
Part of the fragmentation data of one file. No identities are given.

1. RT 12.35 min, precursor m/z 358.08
mass	Intensity
138.99	1.00
174.09	0.08
358.08	0.16
